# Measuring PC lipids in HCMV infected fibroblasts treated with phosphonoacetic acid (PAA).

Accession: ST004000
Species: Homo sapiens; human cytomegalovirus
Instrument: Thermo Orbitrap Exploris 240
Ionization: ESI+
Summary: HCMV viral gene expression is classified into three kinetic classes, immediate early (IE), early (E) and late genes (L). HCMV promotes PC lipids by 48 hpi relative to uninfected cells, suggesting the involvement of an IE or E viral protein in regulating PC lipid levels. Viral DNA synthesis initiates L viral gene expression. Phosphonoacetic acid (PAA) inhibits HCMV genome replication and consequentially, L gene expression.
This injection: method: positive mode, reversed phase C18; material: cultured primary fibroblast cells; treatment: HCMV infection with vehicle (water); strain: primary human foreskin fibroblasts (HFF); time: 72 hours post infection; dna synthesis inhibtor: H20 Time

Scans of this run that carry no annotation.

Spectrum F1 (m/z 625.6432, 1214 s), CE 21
**Strong** 88.1121; 513.2582; 566.5710; 625.6416
**Medium** 89.1158; 154.8876; 157.1854; 569.3218

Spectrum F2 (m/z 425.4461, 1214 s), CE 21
**Strong** 51.9429; 59.9592; 88.9794; 196.2473; 234.7585; 257.9109; 365.7906; 369.2794

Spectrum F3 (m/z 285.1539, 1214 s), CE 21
**Strong** 116.9661; 159.0130; 201.0601; 241.0914; 243.1070; 285.1536
**Medium** 63.9462; 86.0946; 125.1544; 133.0603; 226.1537; 246.7251

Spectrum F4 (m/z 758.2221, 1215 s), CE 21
**Strong** 299.0617; 758.2208
**Medium** 149.0447; 221.0843; 225.0427; 239.0943; 281.0507; 341.0187; 355.0704; 359.0291; 415.0363; 429.0883; 503.1071
**Weak** 158.9635; 218.7506; 330.2267; 596.3990; 635.0276

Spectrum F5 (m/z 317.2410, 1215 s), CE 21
**Strong** 102.1277
**Medium** 58.0159; 91.9833; 120.1223; 234.9257; 302.8302

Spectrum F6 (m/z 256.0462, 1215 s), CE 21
**Strong** 194.0093; 256.0461
**Medium** 88.0758; 125.1074

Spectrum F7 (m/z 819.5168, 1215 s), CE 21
**Strong** 93.8850; 99.1168; 156.1743; 170.8542; 233.2186; 282.9647; 468.0135; 552.5526

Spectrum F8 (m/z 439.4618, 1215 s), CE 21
**Strong** 113.9091; 127.9656; 128.9521; 274.1377; 296.7011; 338.2608

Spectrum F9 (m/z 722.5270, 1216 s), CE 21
**Strong** 551.3276; 607.3906; 663.4537; 722.5268
**Medium** 495.2664
**Weak** 94.1323; 257.1026; 499.1852; 507.8282; 664.4556

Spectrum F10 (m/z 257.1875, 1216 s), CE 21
**Strong** 257.1874
**Weak** 50.0216; 60.9535; 100.8516; 118.9956; 195.0127; 196.0058; 202.0898

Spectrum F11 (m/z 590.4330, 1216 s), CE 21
**Strong** 102.1276
**Medium** 80.9079; 205.8639; 283.7198; 330.8454; 347.6713; 371.1256; 539.8806; 575.0090; 590.4318

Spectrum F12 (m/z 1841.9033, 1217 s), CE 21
**Strong** 153.8701; 203.2662; 356.2886; 405.8672; 499.4800; 528.8126; 733.4904; 746.2609; 906.8010; 930.4172; 1004.5990; 1264.9011

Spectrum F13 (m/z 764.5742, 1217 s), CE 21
**Strong** 102.1278; 103.1310
**Medium** 101.0758; 162.0782; 638.3368

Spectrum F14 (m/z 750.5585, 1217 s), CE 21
**Strong** 88.1120; 750.5582

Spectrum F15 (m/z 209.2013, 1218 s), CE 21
**Strong** 209.2009
**Weak** 149.0231

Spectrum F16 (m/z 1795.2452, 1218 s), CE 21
**Strong** 208.4840; 261.3573; 294.8882; 445.6900; 803.1467; 1400.3464; 1508.0201; 1568.0150; 1760.0542

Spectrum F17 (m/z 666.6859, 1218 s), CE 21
**Strong** 102.1277
**Medium** 211.8967; 271.3337; 312.6595; 554.3350; 565.5666; 610.4011; 664.9111; 666.6877

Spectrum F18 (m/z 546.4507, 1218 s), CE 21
**Strong** 93.0995; 150.0797; 156.1384; 351.6870; 361.3029; 376.8607; 389.1730; 444.0454; 526.4258; 543.4642

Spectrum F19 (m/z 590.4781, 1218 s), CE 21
**Strong** 102.1277
**Medium** 188.0235; 446.9571; 461.2095; 468.7686

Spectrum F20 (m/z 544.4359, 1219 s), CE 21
**Strong** 88.1122; 122.0828; 158.9646; 227.0832

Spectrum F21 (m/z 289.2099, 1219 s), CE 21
**Strong** 88.1121
**Medium** 174.8137; 263.8866

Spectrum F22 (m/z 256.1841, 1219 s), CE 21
**Strong** 256.1841
**Weak** 125.1074; 194.0093

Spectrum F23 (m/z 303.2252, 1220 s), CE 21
**Strong** 102.1278
**Medium** 75.8947; 88.1122; 232.2198

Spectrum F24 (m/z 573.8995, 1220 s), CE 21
**Strong** 68.7743; 71.3883; 90.1208; 98.6516; 102.3080; 103.8907; 105.6529; 107.9668; 154.6228; 154.6599; 251.4047

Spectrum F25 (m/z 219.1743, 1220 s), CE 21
**Strong** 219.1743
**Weak** 66.0497; 115.9341

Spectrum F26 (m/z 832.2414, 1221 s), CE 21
**Strong** 355.0695; 832.2379
**Medium** 170.1907; 221.0845; 225.0433; 281.0513; 285.0091; 294.7617; 299.0617; 355.0954; 359.0291; 383.8019; 415.0361; 433.2237; 597.0800
**Weak** 497.5500

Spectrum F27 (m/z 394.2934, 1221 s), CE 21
**Strong** 57.0699; 58.9797; 154.0843; 209.1171; 226.2110; 394.2955

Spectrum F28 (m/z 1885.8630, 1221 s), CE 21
**Strong** 156.2354; 207.8700; 256.4697; 271.9175; 294.6735; 334.5390; 356.2491; 357.1111; 379.6628; 382.6359; 536.6536; 758.5093; 1030.3389

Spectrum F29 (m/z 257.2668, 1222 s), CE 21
**Strong** 257.2668
**Weak** 130.9813; 162.1463; 194.0093; 195.0127; 196.0046

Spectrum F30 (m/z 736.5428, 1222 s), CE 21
**Strong** 736.5417
**Medium** 495.2671; 551.3301; 607.3900; 663.4519
**Weak** 205.8751; 214.9714; 413.7832; 496.0368; 500.9658

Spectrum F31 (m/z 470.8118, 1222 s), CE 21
**Strong** 89.1075; 265.7134; 289.2628; 289.7567; 363.7909; 381.8014; 413.2660; 465.0157

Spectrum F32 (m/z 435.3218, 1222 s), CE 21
**Strong** 352.8606; 396.0465; 435.3258
**Medium** 75.9511; 244.1927

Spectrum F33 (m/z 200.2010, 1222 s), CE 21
**Strong** 140.1433; 200.2009

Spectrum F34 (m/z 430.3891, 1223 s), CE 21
**Strong** 158.9640
**Medium** 60.0808; 64.9775; 71.0400; 98.9842; 220.9850; 319.8732; 363.4263; 430.3900
**Weak** 190.0662

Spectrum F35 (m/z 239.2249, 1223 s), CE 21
**Strong** 102.1277
**Medium** 75.9675; 81.0093; 90.1165; 118.8461; 123.0593; 218.9618

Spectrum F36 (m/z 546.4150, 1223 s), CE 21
**Strong** 65.9692; 67.0887; 156.1384; 179.9028; 184.0645; 255.8421; 334.6823

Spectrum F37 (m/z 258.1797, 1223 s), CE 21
**Strong** 258.1787
**Medium** 196.0052
**Weak** 82.0465; 88.9750; 132.1537; 227.8105

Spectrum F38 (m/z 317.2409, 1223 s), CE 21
**Strong** 102.1276
**Medium** 54.9352; 211.9700; 239.1532; 272.1804

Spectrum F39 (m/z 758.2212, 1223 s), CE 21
**Strong** 299.0617; 758.2212
**Medium** 149.0450; 221.0841; 239.0941; 281.0504; 341.0177; 355.0697; 359.0277; 415.0368; 429.0877; 503.1057
**Weak** 84.0925; 161.2058; 167.0555; 193.9356; 225.0416; 259.2845; 570.8938

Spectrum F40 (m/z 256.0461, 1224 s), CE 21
**Strong** 194.0093; 256.0461
**Medium** 125.1073

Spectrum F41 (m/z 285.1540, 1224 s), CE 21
**Strong** 116.9661; 159.0130; 201.0605; 243.1069; 285.1537
**Medium** 78.9046; 156.9971; 168.7895; 199.0446; 241.0914

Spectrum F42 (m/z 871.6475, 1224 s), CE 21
**Strong** 209.2011
**Medium** 99.9103; 149.9115; 289.0505; 472.3141; 731.7282; 840.6633

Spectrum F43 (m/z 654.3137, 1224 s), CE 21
**Strong** 88.1120; 158.9639
**Medium** 393.0260; 469.2913; 505.5836

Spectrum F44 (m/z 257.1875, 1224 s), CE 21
**Strong** 257.1876
**Weak** 84.9082; 84.9111; 98.0934; 193.1280; 194.0094; 195.0128; 196.0045; 221.8316

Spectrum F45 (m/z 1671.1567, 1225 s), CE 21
**Strong** 173.9623; 182.2202; 184.7468; 249.6981; 316.6947; 375.6390; 481.8172; 1180.1338

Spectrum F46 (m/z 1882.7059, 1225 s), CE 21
**Strong** 161.9962; 175.7180; 202.0897; 251.4668; 320.5236; 340.7621; 394.4752; 772.0674; 799.6744; 994.5051; 1764.2731

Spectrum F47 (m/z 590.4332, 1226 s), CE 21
**Strong** 102.1276; 590.4296
**Medium** 192.9630; 195.0723; 208.1623; 209.9540; 225.0135; 330.8437

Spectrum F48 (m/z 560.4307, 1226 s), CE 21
**Strong** 74.0626; 83.8837; 117.1242; 125.1005; 158.9641; 170.1539; 253.7607; 281.7335; 497.9302; 537.4466; 555.2323

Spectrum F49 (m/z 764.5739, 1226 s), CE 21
**Strong** 102.1277; 764.5737

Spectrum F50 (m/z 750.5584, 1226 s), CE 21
**Strong** 88.1120; 750.5580

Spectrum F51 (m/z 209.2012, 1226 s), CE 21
**Strong** 209.2010
**Weak** 149.0232; 167.0340

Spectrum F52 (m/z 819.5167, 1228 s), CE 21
**Strong** 156.1748; 269.9855; 483.8225; 492.2875; 515.9479; 531.8495

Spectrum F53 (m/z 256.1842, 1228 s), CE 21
**Strong** 256.1840
**Weak** 88.0758; 125.1074; 194.0093

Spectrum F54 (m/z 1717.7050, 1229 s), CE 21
**Strong** 177.1117; 242.9603; 251.4162; 385.1482

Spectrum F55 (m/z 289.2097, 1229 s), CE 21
**Strong** 88.1120
**Medium** 152.0214; 164.1996; 187.9569

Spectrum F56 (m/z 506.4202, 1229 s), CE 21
**Strong** 55.8813; 56.1457; 58.3955; 58.6018; 62.8085; 83.6900; 92.3106; 97.0294; 102.1281; 134.4496; 264.5410; 420.8975

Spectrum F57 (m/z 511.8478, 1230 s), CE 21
**Strong** 81.9502; 89.0596; 133.8701; 180.0777; 183.1575; 202.2372; 208.1101; 208.9604; 243.8383; 262.0037; 334.9389; 364.2100; 406.7920; 410.3818; 478.0707

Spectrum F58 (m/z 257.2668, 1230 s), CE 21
**Strong** 257.2669
**Weak** 57.0809; 70.0904; 110.8640; 127.9091; 163.8228; 194.0091; 195.0127; 196.0056

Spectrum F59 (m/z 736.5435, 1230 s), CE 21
**Strong** 736.5421
**Medium** 551.3291; 607.3915; 663.4515
**Weak** 157.9856; 183.8055; 268.0289; 276.9167

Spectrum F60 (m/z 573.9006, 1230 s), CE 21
**Strong** 132.0654; 161.0636; 167.9258; 181.8328; 197.2422; 242.0363; 249.9233; 370.3203; 448.3113; 543.8521

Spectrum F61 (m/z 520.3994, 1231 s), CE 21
**Strong** 90.9999; 102.1278; 216.7739; 508.8951

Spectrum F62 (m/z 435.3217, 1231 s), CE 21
**Strong** 159.1922; 177.8725; 263.0036; 264.8028; 312.2103; 360.3147; 362.8797; 385.6743; 422.3578; 435.3247

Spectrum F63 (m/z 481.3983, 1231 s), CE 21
**Strong** 318.7924; 363.7899; 381.8006; 422.8393
**Medium** 158.9641; 319.8000; 423.8469; 440.8524
**Weak** 277.7793
